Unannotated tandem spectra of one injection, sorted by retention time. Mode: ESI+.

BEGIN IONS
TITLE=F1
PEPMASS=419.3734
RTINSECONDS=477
89.0594 100
90.0653 13
91.0795 12
97.1028 8
107.0830 8
119.0865 9
133.0869 27
162.1063 8
165.1649 8
169.2002 11
177.1118 31
195.1211 25
196.1225 8
199.1422 7
271.0764 8
284.2668 7
311.3034 11
312.3144 10
313.3122 8
400.3231 10
414.3001 8
419.3784 53
END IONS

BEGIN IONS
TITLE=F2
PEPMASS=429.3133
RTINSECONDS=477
81.0705 7
85.1006 8
89.0606 34
97.1049 11
109.1000 11
118.0724 6
132.0713 6
133.0871 27
143.1107 8
165.0901 6
167.0652 8
168.1031 7
177.1106 21
178.1149 7
178.1287 7
197.1385 6
221.1430 7
227.1976 6
267.2620 9
300.2777 5
311.2949 100
312.2876 7
END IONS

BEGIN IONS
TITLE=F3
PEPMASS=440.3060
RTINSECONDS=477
85.1011 21
89.0629 12
93.0786 22
98.9837 15
109.1021 12
161.1275 14
163.1466 18
171.1278 15
199.1237 12
203.1795 10
209.1390 15
221.0219 26
227.2007 17
299.2950 15
311.2952 100
312.3288 11
356.1195 10
394.3501 21
408.3753 16
424.3106 15
END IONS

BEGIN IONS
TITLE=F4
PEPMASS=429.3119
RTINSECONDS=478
85.1016 4
87.0455 4
89.0623 17
95.0857 8
133.0840 24
134.0926 8
137.1292 4
139.1512 4
151.1432 4
171.1385 8
177.1098 8
190.1016 5
221.1407 4
267.2733 12
268.2827 5
288.1928 4
311.2953 100
312.2955 22
411.3618 5
426.7938 5
427.3109 4
427.3544 4
END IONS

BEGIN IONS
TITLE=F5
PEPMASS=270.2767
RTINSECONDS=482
123.1179 8
125.9914 6
252.2622 7
255.1915 5
268.3267 9
270.2781 100
END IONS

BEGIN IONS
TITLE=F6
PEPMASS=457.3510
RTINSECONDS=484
109.0988 5
155.1001 8
166.0846 4
175.9373 10
177.1188 9
205.0155 4
235.2067 6
267.2593 5
310.1697 7
311.2910 76
312.2931 29
395.3226 5
423.1846 5
439.3003 4
439.3626 4
454.3840 5
455.2330 5
455.2906 5
457.3556 100
END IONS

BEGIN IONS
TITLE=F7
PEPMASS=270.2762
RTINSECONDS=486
85.1040 3
107.0858 4
154.9063 4
251.0907 3
270.2796 100
END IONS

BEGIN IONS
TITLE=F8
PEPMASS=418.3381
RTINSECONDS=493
75.0437 3
108.0948 4
121.0637 12
138.0654 5
138.1385 8
149.1011 3
150.0677 38
175.0762 6
176.0800 6
177.0902 100
178.0934 7
179.0695 4
239.1584 4
296.3141 3
311.2505 4
311.2918 58
312.2968 10
373.3293 4
375.3635 3
400.3376 5
416.2895 4
418.3434 40
END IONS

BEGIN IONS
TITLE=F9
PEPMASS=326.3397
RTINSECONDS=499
103.0508 9
116.9969 8
182.1126 5
186.2207 13
207.1740 9
212.0731 5
225.1849 7
270.2776 5
283.1767 5
284.2949 8
285.3202 6
289.2079 6
324.3279 5
326.3376 100
END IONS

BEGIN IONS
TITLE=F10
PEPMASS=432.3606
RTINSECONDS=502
98.9841 26
109.1020 100
110.1010 28
127.1124 12
151.0736 26
152.0829 12
163.0733 9
164.0822 20
177.0886 7
189.0868 6
203.0992 9
213.0055 5
267.2647 6
281.1093 5
378.7099 6
394.3810 17
401.3339 5
404.3152 5
412.3914 13
413.3751 8
430.3745 7
432.3632 55
END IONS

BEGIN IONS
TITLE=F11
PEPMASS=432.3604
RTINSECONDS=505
85.0655 4
95.0867 5
98.9839 6
109.1014 5
135.0820 6
137.0609 4
150.0673 6
151.0748 16
152.0832 14
163.0756 8
164.0823 37
165.0842 4
175.0775 6
176.0854 4
188.0827 6
189.0909 23
191.1059 100
192.1081 14
213.0048 5
404.3199 4
414.3435 10
432.3575 74
END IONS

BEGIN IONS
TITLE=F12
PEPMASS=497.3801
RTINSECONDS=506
97.0653 18
111.1147 15
150.1310 18
155.1454 17
173.1244 15
175.1349 15
215.1779 21
293.0765 18
298.2650 14
315.2381 14
317.3317 36
319.2823 15
340.3302 14
381.3425 21
437.2640 19
481.4164 37
494.5647 94
495.3093 23
495.3651 15
495.4637 15
495.5702 91
497.3802 100
END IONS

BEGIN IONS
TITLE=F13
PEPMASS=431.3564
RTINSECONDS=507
81.0713 5
97.0999 10
124.0884 5
137.0591 9
149.0618 6
149.1294 8
151.0792 13
152.0812 18
163.0759 7
164.0831 54
165.0838 6
173.0963 9
184.9869 5
189.0925 22
190.1031 5
191.1052 100
192.1122 21
267.0883 5
325.3133 9
383.2801 6
403.3211 8
429.2825 13
END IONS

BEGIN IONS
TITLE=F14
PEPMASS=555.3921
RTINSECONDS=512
81.0312 5
87.0448 10
96.0899 5
99.0810 5
115.0761 5
117.0912 8
137.0607 9
148.1193 8
149.1355 8
157.1043 5
159.1136 8
191.1429 5
203.1755 5
218.1635 5
236.1583 6
282.2779 11
329.2633 6
372.2409 5
477.2989 5
511.4046 7
535.4730 6
555.3853 100
END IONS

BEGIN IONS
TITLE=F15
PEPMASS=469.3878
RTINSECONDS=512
81.0728 2
115.0850 3
121.1029 2
126.0208 3
141.1561 2
149.1326 2
173.1332 2
175.1341 2
177.1264 2
190.0840 2
213.1611 3
225.1638 2
323.2819 2
342.3003 2
351.3218 3
453.3713 2
466.3100 3
466.5430 9
467.2341 3
467.3359 14
467.5565 2
469.3860 100
END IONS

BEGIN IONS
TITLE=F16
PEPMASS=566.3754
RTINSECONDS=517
87.0456 7
117.0529 7
133.0868 7
134.0905 5
156.0948 5
199.1690 6
227.2007 63
228.2040 9
233.1675 5
235.1447 6
255.2298 7
282.2784 14
283.2569 10
309.3114 7
310.3071 11
311.2901 8
311.3085 6
369.2359 5
563.3796 6
564.4580 7
564.5140 5
566.3712 100
END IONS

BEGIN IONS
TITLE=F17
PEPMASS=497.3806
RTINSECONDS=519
83.0901 3
87.0460 2
95.0852 2
98.9864 5
114.0535 2
161.1235 2
177.1562 3
210.0557 2
215.1417 3
295.2059 2
319.3318 3
327.1992 2
359.3676 2
378.3968 3
382.3642 2
457.2759 2
479.4416 2
494.3511 3
494.5634 18
495.5251 4
495.5654 9
497.3823 100
END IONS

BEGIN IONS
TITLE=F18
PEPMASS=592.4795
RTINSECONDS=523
117.0557 3
117.0903 10
124.0065 4
157.1020 3
171.1379 56
172.1427 7
175.1337 7
199.1682 71
200.1676 7
227.1994 100
228.2040 10
233.1779 4
255.2314 69
256.2334 13
310.3109 6
311.2938 19
312.2949 7
352.2475 8
453.3197 4
573.4833 3
590.4116 3
592.4777 49
END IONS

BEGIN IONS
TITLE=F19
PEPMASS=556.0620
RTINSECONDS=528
81.0316 3
117.0910 14
123.1157 2
175.1279 3
175.1428 3
186.1220 8
187.1282 2
215.1392 4
227.2016 2
233.1714 4
553.3083 4
553.4067 100
554.4149 45
554.4742 2
END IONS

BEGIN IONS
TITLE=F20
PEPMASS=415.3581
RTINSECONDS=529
119.0874 13
123.0841 14
135.0824 13
135.1173 9
151.0759 100
152.0779 9
165.0783 10
167.1705 7
176.0835 6
177.0867 12
178.0927 14
185.1294 7
191.1048 13
197.1320 8
201.1613 15
205.1249 9
219.1364 7
271.2294 9
297.2586 9
299.2419 7
413.2753 13
415.3593 57
END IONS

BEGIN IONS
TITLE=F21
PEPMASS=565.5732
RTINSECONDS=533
81.0677 10
117.0918 12
135.1026 9
140.0789 9
171.1387 11
175.1314 15
186.1200 16
189.0686 9
227.1939 13
233.1721 16
237.1584 9
282.2768 49
283.2847 15
310.3109 100
311.2855 13
311.3211 23
343.1591 9
413.3422 9
550.4011 12
562.3448 14
562.4935 16
563.3591 11
END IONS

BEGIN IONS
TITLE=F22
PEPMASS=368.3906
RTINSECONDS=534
107.0883 4
123.1132 2
144.1370 14
145.1040 3
167.1623 2
175.1352 3
183.1893 12
184.1643 2
200.2051 3
227.0224 3
277.2190 2
296.3299 6
298.2578 2
326.1569 3
350.3244 4
353.2801 3
366.3857 7
368.3884 100
END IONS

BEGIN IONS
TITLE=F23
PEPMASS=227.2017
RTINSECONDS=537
83.0849 92
167.1412 100
172.1185 92
END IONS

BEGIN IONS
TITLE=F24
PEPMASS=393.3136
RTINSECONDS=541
133.1028 7
134.0904 10
171.1180 7
173.0921 8
175.1090 8
182.0917 8
192.1785 12
193.1928 8
195.1237 9
199.1756 9
227.2142 10
230.1592 8
238.2257 13
242.1659 17
253.1575 7
254.1627 9
268.1790 19
301.0848 8
309.2206 7
364.2828 9
391.3048 7
393.3170 100
END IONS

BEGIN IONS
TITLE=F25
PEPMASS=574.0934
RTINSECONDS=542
81.0198 14
81.0329 26
87.0469 25
99.0432 25
99.0784 22
115.0712 15
117.0911 100
137.1055 13
157.1035 24
157.1200 21
175.1321 55
186.1270 40
204.1521 19
215.1450 24
233.1749 66
244.1659 34
273.1881 19
291.2254 27
338.2434 14
389.3311 14
523.3904 15
572.4137 13
END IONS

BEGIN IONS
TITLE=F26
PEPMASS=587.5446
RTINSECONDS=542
87.0464 20
117.0913 32
118.0943 10
148.0739 10
171.1359 10
176.1331 10
200.7977 13
227.1936 11
255.2294 18
264.2657 10
268.9223 21
293.1978 13
302.1430 11
334.2388 29
352.2511 19
366.2708 14
394.6566 10
468.3006 13
510.4127 13
584.5666 16
585.4708 100
586.0332 16
END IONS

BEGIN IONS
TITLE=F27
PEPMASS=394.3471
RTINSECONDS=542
87.0471 10
107.0885 12
133.0741 7
134.0987 7
149.0976 8
150.1385 8
152.1204 11
169.0862 8
195.1296 5
214.1631 4
254.1961 6
254.2388 5
268.1818 4
273.2617 8
281.1863 6
283.2417 9
322.2484 16
349.2554 7
392.2757 5
392.3385 4
394.3502 100
END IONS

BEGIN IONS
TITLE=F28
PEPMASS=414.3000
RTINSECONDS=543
76.0392 5
79.0674 4
93.0732 9
95.0843 8
119.0832 6
123.0800 5
133.1017 10
147.1171 5
150.0679 10
151.0754 100
152.0846 10
163.1123 5
191.1039 8
192.1135 6
201.1612 5
205.1145 5
212.1262 5
215.1767 9
257.1859 5
322.2537 6
339.2637 18
414.3023 55
END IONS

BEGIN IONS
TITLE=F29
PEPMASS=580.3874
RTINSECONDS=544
85.9619 11
115.0761 11
117.0928 12
141.1294 11
186.1243 15
204.1509 13
215.1450 24
227.1967 24
255.2258 28
268.2376 11
281.2440 13
282.2811 42
284.2885 11
313.2033 21
323.2536 18
324.2906 11
340.2419 12
349.1789 11
564.5391 30
577.3886 19
578.4886 17
580.3878 100
END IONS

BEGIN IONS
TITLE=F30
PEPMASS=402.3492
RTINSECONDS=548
83.0881 3
109.0656 3
136.0500 19
137.0575 26
138.0682 7
139.0746 3
149.0569 3
150.0670 8
162.0710 3
163.0716 2
167.1089 3
177.0902 37
191.1138 6
192.1127 4
248.1704 2
277.2130 3
284.2653 3
291.2186 3
399.2988 3
400.1001 2
400.3468 4
402.3509 100
END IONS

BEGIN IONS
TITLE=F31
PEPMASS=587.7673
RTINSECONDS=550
87.0453 7
115.0722 10
117.0917 100
118.0929 8
135.0992 8
137.1116 11
146.1102 20
175.1302 50
176.1331 8
195.1289 9
204.1546 21
233.1747 52
234.1752 8
291.2206 11
334.2473 11
348.8834 8
402.3530 7
558.0308 10
584.4504 18
585.4265 15
585.4857 17
586.0482 17
END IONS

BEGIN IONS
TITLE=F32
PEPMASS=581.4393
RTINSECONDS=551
135.1168 1
581.4389 100
END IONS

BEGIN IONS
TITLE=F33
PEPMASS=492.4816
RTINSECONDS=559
98.9846 100
119.0875 21
172.8666 34
187.0366 32
187.1475 29
193.1322 30
224.1486 28
236.2385 40
237.2399 22
254.0444 27
254.2461 33
255.2298 26
263.2468 32
264.2610 27
267.1699 30
312.3001 28
383.1618 26
405.7458 32
453.3343 50
465.4003 39
478.4134 39
490.4174 33
END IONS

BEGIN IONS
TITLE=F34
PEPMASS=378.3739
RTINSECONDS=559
91.0546 7
109.1015 10
123.0845 11
140.1077 8
183.1219 9
196.1272 9
217.0749 13
227.2088 8
243.2034 7
273.1307 8
340.2689 10
378.3776 100
END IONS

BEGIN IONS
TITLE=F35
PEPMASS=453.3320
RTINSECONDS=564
85.0256 6
117.0727 7
127.1506 5
155.0832 3
157.1003 4
187.0358 62
205.0449 4
216.0885 4
411.3512 4
412.3582 4
413.4043 6
414.3689 6
442.8174 5
451.2410 4
451.2846 4
451.3981 7
453.3290 100
END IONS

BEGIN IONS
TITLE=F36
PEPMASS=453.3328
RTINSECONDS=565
85.0273 4
98.9830 3
99.0848 5
157.1254 9
173.0935 5
187.0350 82
188.0352 6
189.0387 5
201.1707 6
205.0474 11
325.2357 4
339.1944 4
357.8763 5
374.1168 3
411.2561 5
411.3637 19
412.3836 4
423.4022 6
424.4222 3
451.3351 3
451.3664 9
453.3375 100
END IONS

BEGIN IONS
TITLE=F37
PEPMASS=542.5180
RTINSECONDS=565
235.0040 9
236.9806 10
239.0047 13
240.2647 8
250.9967 22
252.2678 55
253.2684 12
270.2776 69
272.2562 9
481.2747 27
499.2216 9
499.2915 13
500.2876 9
507.5167 9
517.2985 13
518.2988 9
519.3065 9
524.5056 89
525.5092 27
526.5128 11
540.3187 37
542.5160 100
END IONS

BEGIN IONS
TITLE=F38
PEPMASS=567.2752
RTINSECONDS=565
87.0427 5
117.0668 5
157.1207 5
227.2039 7
264.2711 25
265.2784 7
281.2901 12
282.2784 100
283.2829 20
309.3333 7
310.3105 55
311.3159 13
312.3340 6
327.3448 8
438.3435 88
439.3511 18
550.4878 5
550.5326 6
551.5133 8
565.4989 7
565.5662 44
567.2736 7
END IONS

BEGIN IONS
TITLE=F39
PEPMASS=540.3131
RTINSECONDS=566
87.0451 37
123.1210 21
203.1284 27
235.0053 35
237.0193 29
251.0071 20
281.2973 21
282.2768 72
283.2857 42
284.2822 20
299.3051 27
301.0534 21
463.2628 27
481.2795 36
482.2759 30
499.2881 37
517.2990 20
524.5073 25
526.5174 22
537.5323 54
538.5145 21
540.3163 100
END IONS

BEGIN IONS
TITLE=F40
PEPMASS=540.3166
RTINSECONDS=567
135.1158 14
204.9922 15
235.0047 22
236.0025 13
237.0207 14
251.0018 55
252.2687 17
253.0180 19
264.9752 14
275.2090 13
281.2940 21
282.2789 82
283.2876 16
299.3062 15
312.2923 13
373.0906 13
481.2707 16
517.3053 16
518.3032 27
537.5331 34
538.3648 14
540.3165 100
END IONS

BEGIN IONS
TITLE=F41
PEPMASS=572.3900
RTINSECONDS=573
95.0864 6
97.1069 8
157.1605 6
191.0792 6
227.1992 12
254.2826 9
266.2813 20
284.2936 35
285.2965 9
286.2744 8
300.7242 6
447.4162 6
510.4962 8
516.5175 7
534.5306 9
552.5334 41
553.5424 11
554.5304 6
569.4781 12
570.3980 6
570.5464 100
572.3946 51
END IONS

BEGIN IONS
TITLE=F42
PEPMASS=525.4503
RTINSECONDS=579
157.1069 5
163.1489 4
227.2028 4
260.0922 5
265.2461 6
266.2864 7
273.2628 5
282.2789 4
284.2934 6
383.2066 4
416.3084 4
495.8195 4
506.4898 4
508.5128 12
509.4083 10
509.5242 5
514.0632 4
522.5622 10
522.5908 13
523.3104 8
523.5894 7
525.4525 100
END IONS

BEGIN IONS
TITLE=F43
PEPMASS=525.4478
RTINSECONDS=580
147.1211 8
177.1089 8
204.9649 8
223.1217 8
225.0436 8
260.1398 7
266.2785 13
269.2210 7
285.2982 11
305.1328 8
380.1699 8
411.3193 8
510.3804 14
513.7945 15
519.5850 7
522.4312 8
522.5699 11
523.3248 11
523.4158 12
523.5507 8
523.6000 18
525.4453 100
END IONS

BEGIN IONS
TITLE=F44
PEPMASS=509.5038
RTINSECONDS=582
81.0683 3
133.0910 4
187.1101 3
226.2111 16
227.2079 6
243.2445 4
253.2657 7
254.2486 75
255.2512 9
256.2698 8
271.2324 4
271.2782 26
281.2941 10
282.2791 76
283.2830 12
299.3015 14
309.3264 4
310.3033 5
351.2507 4
495.4030 3
507.3191 9
509.5062 100
END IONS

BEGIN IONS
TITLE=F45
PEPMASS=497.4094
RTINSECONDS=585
87.0455 3
98.9829 5
110.1057 3
160.0414 2
175.1499 3
218.0990 3
244.1558 3
268.1705 3
268.2611 3
269.1614 3
282.1547 6
323.8946 2
397.3176 3
437.3849 4
457.3483 4
465.3840 10
478.4959 3
494.3978 3
494.5651 19
495.2133 3
495.5621 6
497.4109 100
END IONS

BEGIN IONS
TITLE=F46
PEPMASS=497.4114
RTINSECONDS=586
87.0436 7
98.9832 17
116.9966 9
155.0215 7
165.1040 7
207.1506 7
215.1133 7
267.1676 11
281.1307 5
324.8167 8
354.2709 5
456.3868 6
457.3586 5
465.3821 9
477.4586 5
483.3698 8
494.4514 6
494.5659 48
495.1860 5
495.5223 6
495.5698 34
497.4080 100
END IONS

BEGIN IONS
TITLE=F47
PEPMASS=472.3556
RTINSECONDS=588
83.0485 9
84.0795 10
118.0649 9
139.0575 11
175.1461 8
213.0724 8
227.1815 10
257.1841 9
275.2197 12
289.0908 12
311.2567 14
346.2378 10
352.1779 9
400.3578 12
411.3533 9
456.3642 11
469.2413 11
469.4132 14
469.7854 10
470.3720 12
470.4370 9
472.3619 100
END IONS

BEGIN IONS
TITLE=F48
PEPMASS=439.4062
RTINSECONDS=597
85.0618 4
97.0998 4
98.9823 20
100.9951 6
123.1032 3
165.0946 6
177.1075 3
225.1266 3
267.2145 3
315.2385 6
368.3501 6
377.2715 4
381.3463 4
393.1504 4
395.2585 3
421.3574 4
437.0470 3
437.1944 13
437.2401 17
437.3949 4
437.4599 3
439.4060 100
END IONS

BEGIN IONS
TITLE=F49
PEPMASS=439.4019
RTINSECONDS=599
87.0445 16
88.0490 5
98.9841 7
98.9934 8
100.9893 13
109.0690 8
162.1224 4
165.1687 4
177.1647 4
182.1560 4
217.1440 6
239.1495 6
319.1719 3
396.1974 4
405.4503 3
421.3610 7
437.1988 18
437.2419 29
437.4519 3
439.4082 100
END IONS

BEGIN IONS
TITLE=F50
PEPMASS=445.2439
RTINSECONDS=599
85.0284 6
122.1132 5
135.1129 6
172.1170 9
180.0805 6
205.1251 5
222.0318 5
261.0880 4
263.1776 12
273.1674 11
302.9497 10
399.2345 30
442.2033 6
442.3683 10
443.3074 32
445.2412 100
END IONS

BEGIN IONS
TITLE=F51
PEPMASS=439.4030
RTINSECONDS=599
85.0315 5
87.0417 4
90.0638 3
97.0995 3
98.9833 23
100.9879 4
104.9932 3
164.1234 2
175.1449 2
176.1536 3
179.1039 2
228.2252 3
265.1178 3
268.1704 3
287.1862 3
397.0198 4
424.7886 4
437.1523 3
437.1889 10
437.2365 24
439.4069 100
END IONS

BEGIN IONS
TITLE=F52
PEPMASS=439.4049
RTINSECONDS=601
98.9849 34
116.9928 4
121.0979 3
161.0966 3
177.1152 5
177.1623 5
203.1206 3
242.2544 5
256.0661 5
263.0703 3
291.9884 4
312.2423 4
327.2718 5
379.1971 5
384.0342 5
397.3885 3
424.3071 3
436.2202 3
437.1939 29
437.2363 26
437.3987 3
439.4034 100
END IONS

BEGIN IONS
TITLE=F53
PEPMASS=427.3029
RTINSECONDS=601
84.0453 14
90.9809 12
96.0918 8
102.0918 8
135.0840 5
145.0284 6
149.0948 10
163.1078 10
175.1153 9
197.0809 7
204.1102 7
211.0572 8
230.9978 6
335.0368 6
366.4068 6
401.3439 7
405.1658 5
407.2768 15
424.4516 5
425.3745 6
425.4489 21
427.3020 100
END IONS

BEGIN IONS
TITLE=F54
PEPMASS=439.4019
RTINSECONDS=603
87.0454 12
98.9835 28
100.9868 6
168.0796 2
233.9565 5
242.1216 3
264.0915 5
268.1728 5
284.8153 3
319.1917 3
342.9330 6
367.2620 4
379.2169 9
396.3560 3
421.3613 4
435.0757 5
437.1948 10
437.2365 32
437.3846 2
439.4053 100
END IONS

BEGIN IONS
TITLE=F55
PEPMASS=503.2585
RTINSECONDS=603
191.9047 40
213.1637 18
223.2170 19
237.0953 25
265.2152 29
283.1560 22
303.3086 29
339.2222 16
349.2454 29
359.1696 19
414.2769 19
427.1498 19
437.1371 29
440.4292 19
444.3471 16
446.3823 18
457.2686 29
458.2924 20
483.3638 24
500.2138 32
501.3398 100
501.4112 26
END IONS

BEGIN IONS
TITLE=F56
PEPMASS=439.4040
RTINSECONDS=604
87.0428 7
98.9840 22
100.9872 3
129.0020 4
151.1253 4
203.1279 6
217.1986 5
227.2010 3
239.1444 3
267.1712 3
272.9686 5
289.0885 4
311.2485 3
326.2712 5
360.2419 5
379.1974 3
421.3576 5
422.3613 4
437.1945 15
437.2321 19
437.2742 7
439.4083 100
END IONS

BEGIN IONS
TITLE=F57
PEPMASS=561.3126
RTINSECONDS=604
105.0649 5
124.9368 4
175.1315 5
185.1778 5
228.1173 5
234.0350 5
237.8381 5
262.2509 8
279.1130 4
327.3311 5
382.9634 5
393.1999 4
411.2686 5
490.2863 4
513.3724 4
515.3271 14
516.3326 8
530.2827 5
559.3820 100
559.4391 9
559.5193 14
559.5848 4
END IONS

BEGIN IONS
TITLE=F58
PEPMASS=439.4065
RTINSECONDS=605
79.0131 10
82.9790 9
98.9836 12
109.0997 8
171.1961 6
191.1637 7
227.2003 6
230.0238 5
283.2598 7
285.1874 10
319.1956 9
323.1421 7
354.9729 9
357.1503 10
379.2577 10
380.1968 6
383.2815 7
396.2677 6
423.2575 6
437.2011 27
437.2440 27
439.4040 100
END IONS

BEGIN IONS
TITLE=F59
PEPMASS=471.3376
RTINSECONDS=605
135.1194 83
159.1120 37
175.1352 46
176.0327 35
183.1049 52
217.0919 58
248.0918 58
253.1731 54
284.1803 35
284.2544 31
287.8236 33
315.2999 35
382.3461 58
400.3558 33
408.2226 96
457.3567 37
468.4842 100
469.2363 38
469.4188 90
END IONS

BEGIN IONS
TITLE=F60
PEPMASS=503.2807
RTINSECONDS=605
194.9200 4
263.2032 4
330.2652 5
342.1914 4
400.2296 3
405.2263 3
412.3163 6
432.2430 3
457.2861 5
458.2671 3
462.3987 4
472.4474 3
482.8961 4
483.3012 3
484.3853 4
500.3602 5
500.4442 4
501.1055 4
501.2966 7
501.3756 11
503.2814 100
END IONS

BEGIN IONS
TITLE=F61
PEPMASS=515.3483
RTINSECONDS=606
98.1037 7
98.9860 14
117.0722 5
119.0809 6
133.0819 6
163.1504 5
173.1366 6
176.9652 7
201.1065 5
291.1919 5
328.2167 5
343.8216 6
398.1572 5
469.2863 6
469.5545 7
471.3068 7
512.4485 6
512.9752 5
513.3295 9
513.3712 16
513.4413 6
515.3557 100
END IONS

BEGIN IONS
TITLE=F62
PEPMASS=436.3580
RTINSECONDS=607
98.9841 100
100.9871 3
116.9951 14
267.1764 6
END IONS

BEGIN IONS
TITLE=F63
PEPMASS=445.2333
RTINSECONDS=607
119.1588 19
139.0757 19
397.3767 11
399.2245 39
414.3810 22
442.3244 14
442.4306 28
443.2956 100
443.3345 83
END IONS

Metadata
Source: Homo sapiens
Instrument: maXis
Study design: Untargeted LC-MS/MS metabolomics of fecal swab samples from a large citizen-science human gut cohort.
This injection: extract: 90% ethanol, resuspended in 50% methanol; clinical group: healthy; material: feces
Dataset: AmericanGut3K dataset
